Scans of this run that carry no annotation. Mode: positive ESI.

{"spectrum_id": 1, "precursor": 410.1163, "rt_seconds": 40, "mz_array": [81.0337, 219.0188, 237.0288, 299.0426, 317.0539, 318.0571, 335.0663, 359.0663, 360.0673], "intensity_array": [10, 6, 8, 11, 100, 15, 6, 28, 5]}

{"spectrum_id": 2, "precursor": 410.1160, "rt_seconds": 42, "mz_array": [81.0333, 219.0168, 237.0306, 299.0468, 317.0543, 318.0590, 335.0649, 359.0650], "intensity_array": [12, 5, 6, 12, 100, 14, 5, 22]}

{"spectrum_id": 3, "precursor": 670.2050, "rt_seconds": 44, "mz_array": [81.0349, 280.0733, 317.0543, 359.0648, 540.0024, 622.0298, 623.0329, 624.0335], "intensity_array": [4, 17, 8, 27, 5, 100, 19, 5]}

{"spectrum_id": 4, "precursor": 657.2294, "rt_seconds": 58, "mz_array": [146.0606, 188.0704, 189.0739, 205.0970, 206.1027, 291.0849], "intensity_array": [8, 100, 14, 39, 5, 5]}

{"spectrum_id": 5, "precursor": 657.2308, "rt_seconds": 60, "mz_array": [146.0593, 188.0703, 189.0746, 205.0972, 206.1022, 291.0874], "intensity_array": [7, 100, 14, 37, 7, 5]}

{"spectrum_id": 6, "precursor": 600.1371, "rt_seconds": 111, "mz_array": [139.0391, 165.0507, 227.0231, 245.0316, 257.0406, 291.0879, 292.0944, 310.0586, 313.0690, 319.0666, 343.0450, 347.0435, 348.0500, 361.0645, 365.0531, 366.0541, 377.0522, 467.0630], "intensity_array": [100, 6, 7, 6, 7, 18, 6, 8, 51, 8, 7, 17, 8, 6, 24, 11, 8, 9]}

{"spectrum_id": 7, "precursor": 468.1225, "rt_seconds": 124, "mz_array": [123.0427, 137.0588, 139.0389, 147.0439, 149.0234, 153.0187, 167.0341, 195.0280, 203.0517, 231.0638, 241.0503, 259.0596, 260.0620, 287.0537, 287.1255, 288.0629, 305.0691, 449.1787], "intensity_array": [15, 16, 26, 9, 38, 71, 18, 19, 5, 58, 7, 100, 19, 41, 5, 7, 36, 13]}

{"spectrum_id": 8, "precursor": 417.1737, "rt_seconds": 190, "mz_array": [271.1144, 305.0913, 349.1119, 417.1700], "intensity_array": [5, 8, 10, 100]}

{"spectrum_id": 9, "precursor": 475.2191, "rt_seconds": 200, "mz_array": [177.0060, 249.1089, 250.1124, 347.0952, 473.2303, 475.2148], "intensity_array": [7, 100, 13, 11, 5, 92]}

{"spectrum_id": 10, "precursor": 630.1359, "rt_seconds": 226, "mz_array": [85.0275, 129.0559, 219.0200, 237.0309, 245.0348, 303.0515, 304.0539, 319.0446, 324.0254, 325.0337, 331.1009, 332.1054, 334.0633, 377.0202, 395.0253, 419.0286, 476.0789, 503.0500], "intensity_array": [9, 10, 18, 15, 8, 100, 8, 14, 9, 17, 92, 10, 37, 16, 30, 19, 18, 12]}

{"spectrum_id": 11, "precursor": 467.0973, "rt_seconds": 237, "mz_array": [145.0541, 185.0449, 283.0229, 284.0267, 287.0551, 297.0379, 303.0493, 304.0549, 308.0281, 309.0372, 315.0483, 316.0538, 361.0224, 379.0359, 380.0370, 435.0701, 436.0727, 465.2656], "intensity_array": [5, 10, 100, 28, 33, 5, 67, 7, 15, 5, 48, 9, 22, 29, 8, 15, 5, 19]}

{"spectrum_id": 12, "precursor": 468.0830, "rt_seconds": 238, "mz_array": [185.0443, 283.0237, 284.0280, 285.0271, 287.0561, 288.0554, 297.0383, 303.0508, 308.0327, 309.0380, 315.0484, 316.0564, 361.0257, 379.0346, 435.0728, 436.0750, 465.2635], "intensity_array": [25, 100, 19, 5, 13, 5, 10, 38, 15, 17, 58, 6, 15, 7, 23, 6, 9]}

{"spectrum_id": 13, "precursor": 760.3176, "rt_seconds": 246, "mz_array": [97.0285, 98.0320, 120.0443, 121.0485, 150.0570, 216.0650, 234.0771, 235.0758, 252.0866, 253.0923, 285.1856], "intensity_array": [100, 5, 78, 7, 6, 19, 92, 7, 38, 4, 6]}

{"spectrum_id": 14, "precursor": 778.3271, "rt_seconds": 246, "mz_array": [97.0290, 98.0326, 120.0444, 121.0482, 150.0528, 216.0396, 216.0664, 234.0750, 235.0815, 252.0869, 285.1815, 414.1382], "intensity_array": [82, 6, 70, 11, 5, 5, 23, 100, 8, 40, 4, 12]}

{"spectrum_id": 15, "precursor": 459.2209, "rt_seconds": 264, "mz_array": [177.0050, 203.0255, 237.0260, 279.0376, 313.1632, 347.0953, 347.1373, 348.0997, 348.1447, 349.1108, 459.2209], "intensity_array": [3, 3, 6, 3, 5, 14, 18, 3, 2, 3, 100]}

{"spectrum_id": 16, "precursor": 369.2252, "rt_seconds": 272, "mz_array": [259.0893, 367.2120, 369.2256], "intensity_array": [3, 11, 100]}

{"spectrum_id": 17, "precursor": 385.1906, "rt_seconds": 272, "mz_array": [217.0723, 241.0738, 242.0784, 259.0849, 277.0959, 279.1277, 297.1378, 298.1393, 315.1488, 316.1495, 349.1640, 367.1787, 385.1904], "intensity_array": [7, 14, 4, 50, 37, 6, 24, 7, 41, 10, 5, 11, 100]}

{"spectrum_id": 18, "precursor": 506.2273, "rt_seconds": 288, "mz_array": [147.1164, 149.1329, 175.1489, 187.1506, 189.1623, 191.1815, 192.0997, 203.1799, 219.0200, 237.0279, 250.1454, 261.0293, 279.0399, 280.0426, 321.0506, 347.0944, 423.3246, 441.3398], "intensity_array": [5, 5, 8, 7, 7, 5, 6, 9, 17, 19, 5, 18, 100, 9, 22, 6, 8, 6]}

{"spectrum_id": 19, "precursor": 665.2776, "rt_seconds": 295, "mz_array": [263.0554, 272.0710, 317.0851, 335.0973, 353.0964, 621.2899, 622.0284, 622.2929, 623.0284, 665.2739], "intensity_array": [6, 18, 8, 15, 8, 43, 100, 18, 11, 18]}

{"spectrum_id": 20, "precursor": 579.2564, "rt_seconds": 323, "mz_array": [85.0296, 127.0388, 145.0482, 177.0047, 191.1786, 219.0178, 237.0272, 261.0315, 279.0388, 280.0452, 321.0497, 335.0302, 336.0311, 363.0600, 395.0501, 401.2104, 410.2137, 437.0609], "intensity_array": [11, 13, 16, 12, 15, 19, 15, 19, 100, 9, 32, 98, 9, 32, 9, 16, 11, 13]}

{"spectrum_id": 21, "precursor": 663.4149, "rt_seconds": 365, "mz_array": [259.1228, 351.1849, 352.1889, 369.1955, 370.1948, 663.4156], "intensity_array": [4, 100, 16, 63, 8, 9]}

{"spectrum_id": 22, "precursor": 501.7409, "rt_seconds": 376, "mz_array": [127.0389, 133.0988, 149.1335, 161.1319, 175.1484, 184.0717, 203.1799, 219.0172, 237.0268, 261.0259, 279.0388, 280.0404, 335.0287, 336.0324, 353.0412, 395.0515, 490.2339, 490.7361], "intensity_array": [24, 4, 4, 5, 4, 6, 6, 10, 18, 16, 76, 5, 100, 12, 10, 4, 8, 5]}

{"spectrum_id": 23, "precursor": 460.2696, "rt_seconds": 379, "mz_array": [107.0862, 119.0849, 120.0891, 129.0565, 135.0798, 136.0844, 141.0178, 147.0621, 275.2001, 415.2127], "intensity_array": [13, 100, 13, 7, 65, 6, 13, 5, 4, 5]}

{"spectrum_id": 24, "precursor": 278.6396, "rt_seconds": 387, "mz_array": [86.0980, 104.1074, 124.9992, 130.9994, 136.9305, 139.0306, 149.0132, 154.9418, 162.9465, 172.9492, 180.9571, 181.0232, 184.0735, 190.9634, 198.9666, 216.9788, 240.1001, 258.0395], "intensity_array": [16, 24, 62, 9, 13, 10, 11, 16, 9, 17, 13, 18, 100, 10, 21, 28, 38, 9]}

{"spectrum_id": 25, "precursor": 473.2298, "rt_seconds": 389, "mz_array": [261.2208, 304.2642, 305.2664, 335.2590, 336.2622], "intensity_array": [5, 19, 4, 100, 13]}

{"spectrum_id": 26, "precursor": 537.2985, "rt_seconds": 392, "mz_array": [86.0961, 104.1070, 146.9815, 184.0726, 317.1789, 335.1901, 335.2597, 336.2609, 471.1830, 481.2328, 482.2380, 500.3136, 501.3189, 507.7615, 508.2640, 537.2994], "intensity_array": [5, 52, 18, 8, 5, 8, 17, 4, 13, 100, 17, 15, 4, 6, 5, 12]}

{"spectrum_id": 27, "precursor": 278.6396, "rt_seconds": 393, "mz_array": [86.0974, 104.1068, 112.9910, 125.0004, 131.0009, 136.9298, 139.0331, 148.0373, 149.0118, 154.9407, 172.9529, 180.9573, 184.0736, 190.9639, 198.9671, 216.9793, 228.9785, 277.1345], "intensity_array": [17, 58, 18, 34, 24, 18, 12, 11, 16, 16, 17, 22, 100, 18, 25, 25, 15, 13]}

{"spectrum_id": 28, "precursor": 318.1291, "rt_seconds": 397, "mz_array": [97.1016, 118.9203, 121.1024, 136.9317, 154.9414, 172.9522, 177.0092, 190.9624, 192.9569, 208.9736, 210.9659, 228.9783, 237.0263, 246.9894, 255.0387, 280.9729, 294.9886, 298.9820], "intensity_array": [7, 14, 6, 75, 100, 86, 6, 85, 30, 9, 32, 68, 11, 35, 23, 9, 6, 18]}

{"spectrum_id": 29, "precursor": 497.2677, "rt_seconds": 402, "mz_array": [81.0697, 120.9659, 164.0076, 184.0752, 190.9621, 195.0030, 228.9811, 337.2060, 337.2733, 338.2776, 359.2552, 455.1855, 457.2321, 473.1967, 474.2012, 475.2082], "intensity_array": [4, 16, 15, 12, 4, 5, 8, 21, 84, 17, 6, 8, 22, 100, 27, 5]}

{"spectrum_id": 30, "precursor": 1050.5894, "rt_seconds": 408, "mz_array": [216.0623, 337.2743, 338.2774, 460.2833, 478.2932, 479.2968], "intensity_array": [4, 82, 16, 19, 100, 23]}

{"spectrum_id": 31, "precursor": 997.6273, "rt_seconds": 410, "mz_array": [104.1067, 184.0732, 520.3405, 521.3439, 522.3464], "intensity_array": [6, 12, 100, 27, 5]}

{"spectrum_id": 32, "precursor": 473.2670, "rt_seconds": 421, "mz_array": [120.9651, 172.9494, 195.0027, 228.9798, 246.9904, 270.9265, 308.9438, 313.2759, 314.2780, 326.9542, 353.2690, 364.9697, 411.1786, 415.2205, 433.2335, 434.2314, 449.2000, 467.2104], "intensity_array": [10, 7, 11, 8, 5, 4, 14, 50, 6, 4, 4, 4, 7, 13, 100, 10, 30, 16]}

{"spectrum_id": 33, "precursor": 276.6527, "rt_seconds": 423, "mz_array": [104.1064, 112.9915, 118.9222, 124.9995, 131.0008, 136.9310, 139.0299, 149.0143, 154.9424, 162.9479, 172.9513, 180.9583, 184.0736, 190.9615, 198.9679, 216.9779, 228.9758, 246.9900], "intensity_array": [52, 26, 13, 22, 30, 21, 16, 24, 32, 12, 22, 23, 100, 14, 32, 34, 37, 12]}

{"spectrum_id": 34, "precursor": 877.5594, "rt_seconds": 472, "mz_array": [155.0106, 183.0422, 184.0453, 201.0517, 313.2745, 314.2773, 421.2721, 422.2759], "intensity_array": [5, 65, 5, 12, 100, 23, 28, 7]}

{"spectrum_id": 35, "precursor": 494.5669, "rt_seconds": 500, "mz_array": [85.1012, 184.0747, 307.1127, 337.2028, 494.5668], "intensity_array": [3, 4, 3, 6, 100]}

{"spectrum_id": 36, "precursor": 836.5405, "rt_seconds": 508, "mz_array": [146.9825, 184.0737, 575.5005, 576.5052, 577.5181, 653.4741, 654.4796, 655.4852, 777.4697, 778.4702, 779.4693, 834.5845, 836.5418], "intensity_array": [7, 37, 15, 8, 11, 100, 39, 9, 75, 39, 8, 8, 78]}

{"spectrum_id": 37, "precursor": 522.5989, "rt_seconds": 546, "mz_array": [184.0742, 211.0929, 270.3194, 313.2703, 381.3222, 519.3455, 520.3482, 520.5779, 522.5971], "intensity_array": [5, 2, 4, 1, 1, 2, 3, 6, 100]}

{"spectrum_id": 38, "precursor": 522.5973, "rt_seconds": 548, "mz_array": [184.0740, 270.3182, 520.5825, 522.5995], "intensity_array": [5, 3, 7, 100]}

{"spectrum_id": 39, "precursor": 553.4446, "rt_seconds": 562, "mz_array": [123.1179, 278.2486, 284.2965, 411.3856, 412.3897, 550.6276, 551.3532, 551.4180, 551.5071, 551.6367, 553.4441], "intensity_array": [3, 3, 6, 21, 3, 15, 5, 7, 7, 8, 100]}

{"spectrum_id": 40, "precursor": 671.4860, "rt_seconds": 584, "mz_array": [135.1177, 139.1120, 303.3046, 321.3163, 337.2351, 338.3416, 339.3463, 393.2636, 575.5009, 671.4863], "intensity_array": [2, 2, 6, 10, 8, 53, 5, 4, 2, 100]}

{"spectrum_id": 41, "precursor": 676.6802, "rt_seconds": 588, "mz_array": [303.3045, 321.3156, 338.3446, 339.3451, 575.5027, 576.5087, 577.5168, 672.4836, 673.4946, 674.4929], "intensity_array": [4, 5, 25, 6, 26, 14, 8, 6, 100, 23]}

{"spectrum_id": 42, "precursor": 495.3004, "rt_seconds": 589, "mz_array": [95.0858, 109.1018, 127.0128, 155.0081, 183.0395, 184.0716, 242.2847, 270.3159, 369.3391, 495.2998], "intensity_array": [1, 2, 1, 2, 3, 1, 2, 1, 3, 100]}

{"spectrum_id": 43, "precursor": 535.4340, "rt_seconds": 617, "mz_array": [262.2525, 281.2932, 282.2788, 283.2829, 299.3084, 363.1711, 419.2376, 533.4162, 535.4335], "intensity_array": [3, 5, 21, 3, 6, 7, 3, 3, 100]}

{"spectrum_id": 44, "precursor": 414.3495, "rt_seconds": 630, "mz_array": [150.0669, 151.0756, 152.0794, 164.0823, 175.0741, 177.0898, 191.1086, 205.1235, 414.3521], "intensity_array": [15, 100, 16, 5, 5, 10, 19, 4, 19]}

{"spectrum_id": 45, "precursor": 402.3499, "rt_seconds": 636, "mz_array": [136.0515, 137.0593, 138.0656, 149.0585, 149.0977, 150.0688, 163.0767, 177.0909, 178.0956, 191.1069, 402.3497], "intensity_array": [31, 100, 43, 5, 4, 14, 8, 81, 10, 5, 71]}

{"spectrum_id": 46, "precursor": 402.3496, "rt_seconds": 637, "mz_array": [136.0516, 137.0592, 138.0663, 149.0593, 150.0673, 163.0749, 177.0908, 178.0945, 191.1060, 402.3495], "intensity_array": [30, 100, 39, 5, 14, 12, 70, 9, 6, 46]}

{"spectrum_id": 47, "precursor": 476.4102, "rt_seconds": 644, "mz_array": [151.0748, 161.0645, 165.0570, 165.0919, 167.0706, 168.0747, 179.0692, 181.0869, 193.0848, 203.1091, 207.1017, 217.1234, 221.1180, 413.3460, 414.3452, 431.3532, 432.3578, 473.3393], "intensity_array": [23, 5, 20, 10, 100, 8, 10, 7, 7, 7, 15, 9, 17, 12, 6, 64, 24, 5]}

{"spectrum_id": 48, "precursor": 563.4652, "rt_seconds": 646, "mz_array": [282.2789, 310.3133, 560.5154, 561.3198, 563.4658], "intensity_array": [1, 1, 1, 1, 100]}

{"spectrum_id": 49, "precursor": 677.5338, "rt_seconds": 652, "mz_array": [184.0760, 337.2379, 393.2549, 674.5231, 675.5226, 677.5325], "intensity_array": [5, 7, 4, 3, 3, 100]}

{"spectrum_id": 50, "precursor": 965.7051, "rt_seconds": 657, "mz_array": [335.2181, 337.2379, 651.4618, 652.4650, 653.4740, 654.4819, 687.4826, 688.4863, 963.6879, 965.7061], "intensity_array": [1, 2, 2, 1, 3, 1, 3, 1, 1, 100]}

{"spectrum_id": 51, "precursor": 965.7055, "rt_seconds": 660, "mz_array": [335.2192, 336.2184, 653.4755, 654.4849, 685.4667, 686.4666, 963.6989, 965.7061], "intensity_array": [2, 1, 4, 2, 2, 1, 1, 100]}

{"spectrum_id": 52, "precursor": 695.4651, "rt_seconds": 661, "mz_array": [95.0863, 121.1025, 123.1152, 133.0983, 135.1155, 145.0994, 147.1156, 155.0104, 173.0208, 261.2186, 263.2337, 317.2440, 335.2578, 336.2607, 337.2770, 597.4880, 598.4905, 599.4952], "intensity_array": [7, 5, 6, 6, 8, 4, 7, 8, 6, 18, 11, 7, 14, 6, 18, 100, 55, 14]}

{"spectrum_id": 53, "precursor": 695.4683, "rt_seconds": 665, "mz_array": [81.0692, 95.0848, 107.0861, 121.0997, 135.1168, 155.0120, 243.2090, 261.2230, 263.2347, 317.2467, 335.2603, 337.2744, 597.4881, 598.4916, 599.4972, 601.5166, 695.4688], "intensity_array": [4, 5, 5, 5, 8, 8, 4, 18, 9, 6, 10, 12, 100, 40, 15, 5, 8]}

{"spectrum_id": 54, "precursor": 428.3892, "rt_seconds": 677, "mz_array": [112.0748, 124.0752, 125.0758, 165.0919, 410.3803, 428.3889], "intensity_array": [10, 14, 2, 3, 2, 100]}

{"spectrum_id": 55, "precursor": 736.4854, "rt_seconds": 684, "mz_array": [120.9671, 164.0101, 306.2785, 307.2821, 433.2323, 455.2180, 573.4868, 595.4752, 596.4747, 599.5046, 600.5073, 693.4502, 736.4932], "intensity_array": [5, 11, 25, 5, 5, 5, 6, 5, 5, 100, 20, 7, 11]}

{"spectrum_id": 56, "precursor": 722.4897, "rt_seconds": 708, "mz_array": [439.2043, 495.2673, 496.2704, 551.3306, 552.3344, 553.3356, 595.4725, 596.4747, 607.3922, 608.3961, 609.3993, 663.4545, 664.4581, 665.4603, 685.4378, 686.4398], "intensity_array": [12, 75, 21, 100, 32, 6, 10, 5, 94, 40, 7, 78, 39, 8, 69, 17]}

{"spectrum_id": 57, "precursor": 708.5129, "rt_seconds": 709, "mz_array": [439.2047, 495.2672, 496.2689, 551.3293, 552.3323, 553.3386, 607.3920, 608.3972, 609.3988, 663.4551, 664.4576, 665.4630], "intensity_array": [9, 62, 22, 85, 32, 6, 100, 41, 8, 83, 38, 9]}

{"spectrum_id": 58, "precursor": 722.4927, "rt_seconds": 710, "mz_array": [439.2047, 495.2668, 496.2711, 497.2737, 551.3292, 552.3328, 553.3362, 595.4730, 607.3922, 608.3956, 609.4003, 663.4548, 664.4575, 665.4600, 685.4362, 686.4413], "intensity_array": [12, 71, 21, 4, 96, 35, 5, 9, 100, 38, 8, 81, 37, 8, 84, 20]}

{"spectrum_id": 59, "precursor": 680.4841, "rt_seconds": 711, "mz_array": [439.2146, 495.2646, 496.2685, 551.3298, 552.3291, 553.3401, 607.3148, 607.3953, 608.3919, 609.4210, 663.4523, 664.4535, 677.4040, 678.4050], "intensity_array": [12, 88, 28, 100, 40, 10, 7, 67, 42, 8, 71, 26, 35, 16]}

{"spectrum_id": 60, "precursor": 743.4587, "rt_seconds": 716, "mz_array": [95.0864, 121.0980, 148.9962, 167.0093, 184.0731, 263.2363, 306.2782, 337.2736, 465.2380, 595.4672, 596.4724, 599.5015, 600.5080, 601.5055, 617.4549, 618.4567, 741.4427, 743.4615], "intensity_array": [5, 7, 59, 6, 32, 9, 16, 8, 8, 16, 7, 100, 63, 15, 42, 20, 8, 54]}

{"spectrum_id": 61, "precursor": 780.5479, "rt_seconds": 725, "mz_array": [184.0735, 185.0754, 597.4869, 598.4960, 780.5527], "intensity_array": [100, 9, 16, 5, 16]}

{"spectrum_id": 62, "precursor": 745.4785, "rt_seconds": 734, "mz_array": [148.9972, 184.0739, 263.2382, 465.2372, 467.2554, 597.4872, 598.4913, 599.5063, 619.4710, 620.4755, 621.4730, 637.4825, 742.5425, 745.4771], "intensity_array": [98, 50, 7, 9, 7, 36, 13, 5, 100, 40, 8, 6, 5, 96]}

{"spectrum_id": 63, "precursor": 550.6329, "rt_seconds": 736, "mz_array": [550.5465, 550.6301], "intensity_array": [5, 100]}

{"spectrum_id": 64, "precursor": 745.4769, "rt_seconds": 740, "mz_array": [148.9973, 167.0074, 184.0733, 185.0764, 465.2390, 467.2560, 597.4879, 598.4943, 619.4700, 620.4745, 621.4766, 742.5391, 745.4794], "intensity_array": [88, 9, 100, 7, 8, 7, 23, 10, 67, 30, 5, 8, 80]}

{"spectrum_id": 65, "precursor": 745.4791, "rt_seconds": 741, "mz_array": [95.0848, 148.9967, 167.0070, 184.0732, 185.0753, 465.2407, 467.2551, 597.4858, 598.4901, 599.4948, 619.4694, 620.4739, 621.4753, 637.4803, 742.5367, 745.4777], "intensity_array": [4, 94, 8, 100, 6, 8, 7, 32, 11, 5, 69, 30, 6, 5, 7, 81]}

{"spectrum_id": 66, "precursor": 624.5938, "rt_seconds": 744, "mz_array": [262.2539, 280.2646, 298.2749, 316.2837, 326.3424, 540.0037, 558.0146, 606.5806, 607.5895, 608.5886, 622.0262, 623.0303, 624.5860], "intensity_array": [13, 23, 23, 8, 12, 12, 6, 32, 17, 8, 100, 20, 7]}

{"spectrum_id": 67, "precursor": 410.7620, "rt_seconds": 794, "mz_array": [86.0967, 124.9995, 163.0157, 184.0730, 216.9776, 319.1948, 335.1889, 337.2052, 338.2087, 355.2158], "intensity_array": [6, 8, 12, 8, 5, 17, 5, 100, 19, 15]}

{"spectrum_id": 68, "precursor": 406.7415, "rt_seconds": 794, "mz_array": [86.0960, 125.0007, 157.0146, 163.0146, 167.0049, 169.0133, 174.9882, 181.0253, 184.0733, 189.0036, 216.9760, 319.1933, 332.1514, 333.1543, 335.1877, 337.2047, 338.2106, 355.2144], "intensity_array": [20, 22, 9, 47, 8, 10, 8, 14, 50, 14, 6, 26, 10, 22, 8, 100, 15, 17]}

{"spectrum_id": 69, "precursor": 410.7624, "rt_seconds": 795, "mz_array": [86.0965, 124.9997, 163.0152, 184.0726, 198.9677, 216.9786, 319.1950, 320.1992, 337.2051, 338.2077, 355.2151], "intensity_array": [6, 10, 11, 6, 4, 5, 18, 4, 100, 18, 16]}

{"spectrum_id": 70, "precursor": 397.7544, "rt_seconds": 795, "mz_array": [86.0972, 124.9993, 163.0151, 184.0731, 216.9776, 313.2047, 317.1797, 318.1823, 331.2159, 332.2204, 335.1888, 336.1924], "intensity_array": [7, 10, 15, 12, 4, 6, 62, 14, 19, 5, 100, 22]}

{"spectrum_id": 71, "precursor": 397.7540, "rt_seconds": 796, "mz_array": [86.0971, 124.9992, 133.9712, 163.0145, 184.0717, 198.9684, 226.9409, 313.2032, 317.1789, 318.1823, 331.2144, 332.2214, 335.1897, 336.1933, 337.1992], "intensity_array": [9, 14, 4, 26, 11, 4, 4, 11, 74, 9, 27, 4, 100, 25, 5]}

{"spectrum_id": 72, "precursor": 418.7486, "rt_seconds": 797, "mz_array": [86.0960, 124.9995, 163.0152, 181.0258, 184.0741, 187.0043, 255.0679, 256.0040, 283.1114, 331.1377, 333.1506, 334.1597, 335.1657, 336.1706, 337.1728, 351.1624, 352.1625, 353.1787], "intensity_array": [18, 28, 45, 10, 30, 8, 13, 11, 7, 18, 42, 11, 100, 30, 8, 32, 10, 19]}

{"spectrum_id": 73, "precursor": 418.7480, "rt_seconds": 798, "mz_array": [86.0972, 124.9995, 163.0150, 184.0744, 203.0197, 255.0673, 256.0005, 283.1141, 329.1216, 331.1341, 333.1515, 334.1534, 334.1723, 335.1670, 336.1734, 351.1622, 352.1677, 353.1742], "intensity_array": [14, 20, 29, 27, 10, 13, 9, 10, 9, 15, 46, 9, 10, 100, 25, 20, 8, 17]}

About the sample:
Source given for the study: food metagenome
Instrument: maXis
Preparation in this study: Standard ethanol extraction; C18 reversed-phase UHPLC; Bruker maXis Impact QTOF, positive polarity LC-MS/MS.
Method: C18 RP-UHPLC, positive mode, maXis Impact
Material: adzuki bean
Extract: ethanol
Data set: GFOP - Food - Plate11 grain nut
